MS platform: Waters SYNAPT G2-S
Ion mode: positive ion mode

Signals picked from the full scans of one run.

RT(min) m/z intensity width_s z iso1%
0.16 256.927 7.8e2 4 - -
0.23 251.959 7.1e2 7 - -
0.29 350.884 7.3e2 15 - -
0.44 110.009 1.9e3 4 - -
0.44 174.967 1.5e3 5 - -
0.44 172.935 8.4e2 5 - -
0.48 352.908 7.5e2 12 - -
0.49 306.912 7.7e2 23 - -
0.51 268.909 6.4e2 8 - -
0.55 324.897 7.3e2 16 - -
0.63 294.911 8.9e2 13 - -
0.65 218.940 7.1e2 5 - -
0.67 121.019 7.3e2 19 - -
0.81 354.879 8.3e2 10 - -
0.83 360.907 9.9e2 13 - -
0.83 367.883 6.3e2 22 - -
0.85 268.956 6.7e2 11 - -
0.87 458.875 8.2e2 52 - -
0.87 268.922 7.5e2 7 - -
0.95 255.921 9.0e2 16 - -
1.10 497.835 6.4e2 21 - -
1.12 462.841 7.8e2 11 - -
1.12 208.992 6.4e2 5 - -
1.12 322.886 6.4e2 71 - -
1.17 310.922 8.9e2 7 - -
1.19 354.872 7.1e2 19 - -
1.27 306.903 6.8e2 20 - -
1.29 190.995 6.8e2 21 - -
1.32 350.881 7.2e2 25 - -
1.39 163.000 1.2e3 31 - -
1.39 364.867 6.1e2 14 - -
1.45 294.918 6.6e2 4 - -
1.47 414.852 1.5e3 31 1 30
1.51 217.105 2.7e3 6 - -
1.52 291.142 1.5e3 5 - -
1.54 354.885 9.1e2 20 - -
1.56 236.988 8.0e2 28 - -
1.57 121.019 8.9e2 19 - -
1.57 236.986 7.3e2 12 - -
1.59 335.168 5.4e3 5 - -
1.59 261.131 1.5e3 4 - -
1.59 306.912 7.5e2 34 - -
1.63 218.977 1.3e3 216 - -
1.66 379.194 6.3e3 6 - -
1.66 357.212 2.9e3 4 - -
1.66 258.965 8.2e2 11 - -
1.68 318.930 8.1e2 15 - -
1.72 423.220 6.8e3 5 - -
1.72 240.955 6.5e2 19 - -
1.74 401.238 4.0e3 5 - -
1.76 272.940 9.3e2 9 - -
1.76 178.995 7.8e2 21 - -
1.76 209.042 7.7e2 25 - -
1.76 233.056 6.5e2 16 - -
1.77 219.027 2.3e3 23 1 20
1.77 307.001 8.0e2 21 - -
1.77 241.015 6.1e2 25 - -
1.79 467.246 3.9e3 4 1 22
1.79 445.264 3.5e3 5 - -
1.79 462.291 3.0e3 4 - -
1.79 199.004 8.4e2 61 - -
1.83 232.058 2.0e3 23 - -
1.84 163.037 9.0e2 19 - -
1.84 306.900 6.6e2 29 - -
1.84 192.030 6.6e2 13 - -
1.86 506.317 5.3e3 3 1 18
1.86 191.032 4.0e3 23 - -
1.86 511.272 3.0e3 4 1 23
1.86 489.291 2.4e3 4 - -
1.91 199.152 9.0e2 7 - -
1.93 215.126 1.1e3 7 - -
1.95 550.343 4.1e3 3 - -
1.96 555.299 1.8e3 4 - -
1.98 361.890 7.0e2 13 - -
2.00 192.975 1.1e3 61 - -
2.03 178.954 7.1e2 8 - -
2.06 277.908 7.6e2 33 - -
2.06 360.890 7.3e2 14 - -
2.08 575.812 6.7e2 10 - -
2.10 246.934 6.5e2 11 - -
2.13 121.019 9.4e2 11 - -
2.16 130.966 6.3e2 12 - -
2.20 206.006 6.4e2 43 - -
2.25 327.919 6.9e2 20 - -
2.27 174.967 6.9e2 87 - -
2.28 317.121 8.7e2 4 - -
2.37 284.894 6.4e2 32 - -
2.37 364.878 6.4e2 18 - -
2.40 164.979 1.3e3 29 - -
2.43 328.880 6.5e2 17 - -
2.47 121.019 1.1e3 31 - -
2.47 430.881 6.3e2 28 - -
2.48 360.904 8.9e2 18 - -
2.50 194.006 1.1e3 44 - -
2.50 188.463 1.0e3 233 - -
2.52 324.897 9.2e2 23 - -
2.54 269.949 8.8e2 92 - -
2.54 268.959 7.8e2 8 - -
2.55 292.924 8.9e2 62 - -
2.57 361.889 7.5e2 9 - -
2.57 139.963 7.1e2 43 - -
2.59 247.943 6.7e2 94 - -
2.60 306.910 8.2e2 10 - -
2.60 439.865 6.3e2 66 - -
2.62 239.088 8.5e2 5 - -
2.62 318.931 7.4e2 93 - -
2.64 328.888 6.3e2 10 - -
2.66 314.900 8.5e2 5 - -
2.66 364.869 8.1e2 23 - -
2.66 338.885 6.9e2 47 - -
2.71 273.167 1.3e3 9 - -
2.71 181.986 1.2e3 326 - -
2.74 228.932 6.6e2 9 - -
2.75 229.141 8.7e2 15 - -
2.75 284.937 6.8e2 35 - -
2.77 256.928 1.0e3 6 - -
2.79 278.905 1.1e3 52 - -
2.80 342.896 8.8e2 7 - -
2.84 218.938 1.1e3 96 - -
2.86 145.035 9.8e2 25 - -
2.89 268.910 6.6e2 31 - -
2.92 314.900 8.3e2 40 - -
2.92 378.900 6.9e2 14 - -
2.92 367.882 6.6e2 19 - -
2.94 236.988 8.6e2 50 - -
2.96 430.870 7.4e2 18 - -
2.99 178.952 8.9e2 16 - -
3.09 328.882 7.0e2 5 - -
3.09 306.914 6.3e2 7 - -
3.26 144.035 1.2e3 61 - -
3.30 282.941 1.1e3 23 - -
3.36 121.019 1.2e3 39 - -
3.36 241.953 7.0e2 76 - -
3.41 299.924 3.0e3 310 - -
3.41 439.869 9.9e2 7 - -
3.41 414.853 7.0e2 25 - -
3.43 378.900 6.1e2 14 - -
3.44 324.897 9.5e2 27 - -
3.48 458.875 7.5e2 10 - -
3.50 172.934 6.8e2 35 - -
3.51 256.928 1.1e3 45 - -
3.51 439.866 7.0e2 52 - -
3.53 327.921 8.1e2 4 - -
3.53 306.912 7.2e2 59 - -
3.53 272.942 6.8e2 47 - -
3.56 402.874 9.1e2 140 - -
3.63 268.920 6.9e2 7 - -
3.67 143.040 3.0e3 306 - -
3.68 278.905 1.2e3 64 - -
3.68 218.938 1.0e3 37 - -
3.70 364.873 6.5e2 11 - -
3.72 575.812 7.5e2 31 - -
3.75 239.957 2.3e3 305 - -
3.75 241.952 7.0e2 11 - -
3.75 250.912 6.3e2 8 - -
3.76 226.939 8.4e2 14 - -
3.83 121.020 9.8e2 8 - -
3.88 342.897 7.8e2 25 - -
3.99 314.901 6.2e2 19 - -
4.02 400.916 1.1e3 33 - -
4.02 255.921 7.8e2 14 - -
4.06 306.902 8.3e2 14 - -
4.06 327.919 6.5e2 18 - -
4.06 354.871 6.4e2 14 - -
4.06 364.868 6.1e2 32 - -
4.08 360.903 8.7e2 11 - -
4.10 284.936 8.4e2 27 - -
4.10 246.936 7.5e2 53 - -
4.12 360.892 7.0e2 22 - -
4.14 328.882 6.2e2 8 - -
4.15 194.006 8.9e2 52 - -
4.15 259.963 7.7e2 6 - -
4.17 462.839 7.2e2 9 - -
4.17 300.925 7.0e2 22 - -
4.19 277.907 6.5e2 44 - -
4.20 240.955 6.5e2 32 - -
4.20 284.895 6.1e2 15 - -
4.22 377.901 1.2e3 84 - -
4.22 217.105 7.8e2 7 - -
4.24 414.856 6.1e2 15 - -
4.26 327.924 7.2e2 6 - -
4.27 256.928 8.8e2 6 - -
4.29 361.888 6.2e2 20 - -
4.31 145.031 8.7e2 6 - -
4.32 324.897 8.1e2 24 - -
4.32 305.903 6.2e2 75 - -
4.42 438.867 1.2e3 10 - -
4.44 103.017 1.2e3 278 - -
4.44 117.980 6.6e2 67 - -
4.46 284.933 8.0e2 14 - -
4.47 414.852 7.6e2 6 - -
4.51 269.952 8.2e2 12 - -
4.56 338.882 6.2e2 7 - -
4.58 497.834 9.1e2 63 - -
4.61 328.888 8.5e2 17 - -
4.61 364.871 7.2e2 34 - -
4.66 312.931 1.3e3 54 - -
4.66 150.964 1.1e3 101 - -
4.66 205.920 6.1e2 12 - -
4.68 314.899 8.7e2 76 - -
4.71 208.980 1.2e3 14 - -
4.71 306.912 6.9e2 39 - -
4.73 306.908 6.6e2 10 - -
4.76 246.934 6.3e2 18 - -
4.90 255.923 1.2e3 22 - -
4.96 234.912 7.2e2 32 - -
4.98 439.865 7.2e2 48 - -
4.98 360.899 6.3e2 7 - -
4.98 246.936 6.1e2 76 - -
5.03 304.917 6.3e2 9 - -
5.07 290.924 9.3e2 36 - -
5.10 252.945 6.2e2 22 - -
5.16 294.907 8.5e2 26 - -
5.18 318.930 8.7e2 120 - -
5.18 364.880 6.4e2 11 - -
5.20 292.924 7.6e2 7 - -
5.20 236.977 6.7e2 28 - -
5.23 241.954 6.5e2 29 - -
5.27 236.988 8.0e2 54 - -
5.30 360.904 9.5e2 11 - -
5.30 338.885 7.4e2 96 - -
5.34 400.916 1.1e3 88 - -
5.35 280.984 1.3e3 128 - -
5.35 258.964 7.0e2 45 - -
5.37 269.950 9.9e2 28 - -
5.40 234.940 9.9e2 64 - -
5.43 282.941 8.0e2 45 - -
5.43 430.883 6.6e2 31 - -
5.45 268.952 1.4e3 88 - -
5.45 458.874 7.0e2 11 - -
5.45 132.965 6.1e2 42 - -
5.47 328.933 7.2e2 34 - -
5.47 402.874 6.5e2 9 - -
5.60 268.921 8.4e2 9 - -
5.66 269.947 8.5e2 13 - -
5.67 192.975 7.0e2 38 - -
5.80 125.986 1.1e3 94 - -
5.80 130.967 7.2e2 80 - -
5.86 172.934 6.7e2 73 - -
5.87 439.866 6.8e2 10 - -
5.87 327.920 6.4e2 11 - -
5.89 256.928 9.9e2 93 - -
5.89 236.168 8.7e2 34 - -
5.91 164.980 9.6e2 32 - -
5.91 438.867 8.7e2 76 - -
5.92 267.063 2.1e3 28 - -
5.94 295.058 1.1e3 31 - -
5.99 306.900 6.3e2 6 - -
6.01 218.939 1.2e3 99 - -
6.11 334.908 1.5e3 202 - -
6.11 199.004 1.1e3 74 - -
6.12 201.002 6.4e2 36 - -
6.16 360.907 1.0e3 10 - -
6.16 180.988 7.5e2 13 - -
6.16 244.940 6.8e2 13 - -
6.19 213.146 2.1e3 3 - -
6.19 197.173 1.4e3 6 - -
6.24 216.942 8.8e2 27 - -
6.24 241.954 6.5e2 35 - -
6.28 616.390 7.4e2 9 - -
6.30 660.417 1.0e3 6 1 32
6.30 268.950 7.1e2 7 - -
6.30 575.811 6.4e2 37 - -
6.31 704.443 9.4e2 6 - -
6.33 345.087 9.5e2 4 - -
6.36 174.967 1.1e3 109 - -
6.36 748.469 8.3e2 6 - -
6.44 306.910 7.1e2 9 - -
6.46 261.110 1.8e3 7 - -
6.46 245.136 1.3e3 6 - -
6.48 180.987 7.0e2 24 - -
6.51 438.867 6.9e2 26 - -
6.53 190.945 2.7e3 356 - -
6.58 246.936 7.3e2 43 - -
6.68 426.907 7.2e2 13 - -
6.70 290.924 6.2e2 17 - -
6.72 140.961 7.0e2 9 - -
6.74 158.154 6.6e2 5 - -
6.82 246.936 6.5e2 20 - -
6.83 145.035 1.0e3 107 - -
6.83 178.952 8.4e2 60 - -
6.85 271.188 8.6e2 7 - -
6.92 218.976 7.3e2 35 - -
6.99 256.931 6.2e2 9 - -
7.01 240.232 1.0e4 4 - -
7.01 256.112 7.8e2 5 - -
7.01 208.915 6.1e2 13 - -
7.02 268.950 6.3e2 13 - -
7.12 240.232 3.4e3 6 - -
7.12 309.211 8.3e2 11 - -
7.15 308.207 2.2e3 28 - -
7.17 288.290 7.2e2 17 - -
7.19 192.940 9.5e2 52 - -
7.21 376.259 1.1e4 3 1 21
7.26 208.913 6.6e2 9 - -
7.29 200.237 9.4e2 4 - -
7.38 214.253 7.6e2 4 - -
7.39 230.248 2.0e4 4 1 14
7.41 228.270 1.7e3 5 - -
7.43 270.127 1.3e3 6 - -
7.46 351.258 9.8e2 12 - -
7.47 285.203 7.8e2 5 - -
7.53 279.232 6.7e2 45 - -
7.53 337.234 6.3e2 8 - -
7.56 268.264 5.9e3 4 - -
7.58 337.105 8.3e3 4 - -
7.58 321.132 6.4e3 4 - -
7.58 149.060 2.0e3 5 - -
7.58 307.189 1.6e3 8 1 20
7.59 435.197 1.4e3 3 - -
7.59 209.965 1.2e3 4 - -
7.59 311.127 7.1e2 4 - -
7.61 229.086 1.4e3 3 - -
7.61 348.327 7.5e2 6 - -
7.63 132.004 1.6e3 138 - -
7.65 354.285 2.3e4 4 1 17
7.65 175.133 8.9e3 4 - -
7.65 103.075 8.1e3 3 - -
7.65 359.240 4.4e3 3 - -
7.65 375.214 1.5e3 4 - -
7.66 329.316 3.9e3 3 - -
7.66 268.263 3.1e3 4 1 21
7.66 176.963 6.4e2 12 - -
7.70 198.958 7.0e2 46 - -
7.71 346.310 2.4e3 5 1 14
7.77 350.254 5.6e3 27 1 32
7.79 818.360 2.1e3 5 - -
7.79 823.314 1.9e3 5 - -
7.79 279.234 8.3e2 15 - -
7.88 110.009 1.1e3 182 - -
7.88 139.988 7.2e2 87 - -
7.90 374.327 2.9e3 4 - -
7.91 304.300 4.0e4 4 1 19
7.91 212.237 9.3e2 5 - -
7.93 319.225 8.4e2 34 - -
7.93 284.294 6.1e2 13 - -
7.95 258.280 1.5e4 5 1 18
7.97 235.170 6.2e2 5 - -
7.98 365.136 3.9e3 3 - -
8.07 512.413 6.8e2 22 2 69
8.10 365.136 1.6e4 5 1 22
8.10 349.163 5.8e3 6 1 23
8.10 163.076 2.5e3 6 - -
8.10 325.213 1.1e3 6 - -
8.10 297.240 1.0e3 5 - -
8.10 357.170 1.0e3 19 1 35
8.10 653.405 9.6e2 4 - -
8.13 335.220 2.7e3 7 1 20
8.13 381.110 2.3e3 6 - -
8.13 105.034 1.5e3 6 - -
8.13 296.295 1.5e3 7 - -
8.13 631.392 1.5e3 7 2 38
8.13 498.400 8.7e2 6 - -
8.13 351.193 7.2e2 7 - -
8.15 565.353 2.0e3 4 - -
8.15 587.365 2.0e3 4 2 52
8.15 282.279 9.7e2 10 - -
8.15 528.410 6.8e2 9 - -
8.15 330.338 6.5e2 15 - -
8.17 429.282 4.0e3 5 1 15
8.17 543.339 1.4e3 3 - -
8.17 313.236 1.4e3 6 - -
8.17 212.238 1.3e3 4 - -
8.17 864.590 1.3e3 5 1 37
8.17 430.283 7.9e2 7 - -
8.17 445.258 6.2e2 5 - -
8.18 688.484 1.0e4 8 1 37
8.18 421.232 7.1e3 4 - -
8.18 732.510 6.4e3 7 1 39
8.18 776.536 4.1e3 6 1 37
8.18 299.162 3.4e3 6 - -
8.18 820.563 2.0e3 6 1 54
8.18 737.465 6.7e2 8 - -
8.20 335.126 4.1e4 4 - -
8.20 473.308 1.5e4 4 1 21
8.20 600.432 1.4e4 11 1 28
8.20 489.209 9.1e3 4 - -
8.20 319.152 7.7e3 3 - -
8.20 395.206 6.8e3 4 1 26
8.20 227.201 6.7e3 9 1 18
8.20 149.023 3.7e3 5 - -
8.20 505.182 3.5e3 6 - -
8.20 451.327 2.8e3 4 1 20
8.20 489.284 2.4e3 5 1 29
8.20 314.284 1.4e3 5 1 27
8.20 361.237 1.3e3 5 - -
8.20 485.258 1.3e3 3 - -
8.20 467.227 1.3e3 7 - -
8.20 709.414 1.1e3 7 - -
8.20 671.453 8.6e2 6 - -
8.20 345.264 7.6e2 5 - -
8.20 457.335 7.6e2 4 - -
8.20 151.096 6.7e2 6 - -
8.20 753.441 6.4e2 5 - -
8.22 517.334 2.0e4 4 1 27
8.22 644.458 1.3e4 8 1 36
8.22 556.405 1.2e4 10 1 30
8.22 495.353 8.8e3 4 1 28
8.22 533.309 4.9e3 4 1 33
8.22 512.379 4.8e3 9 1 28
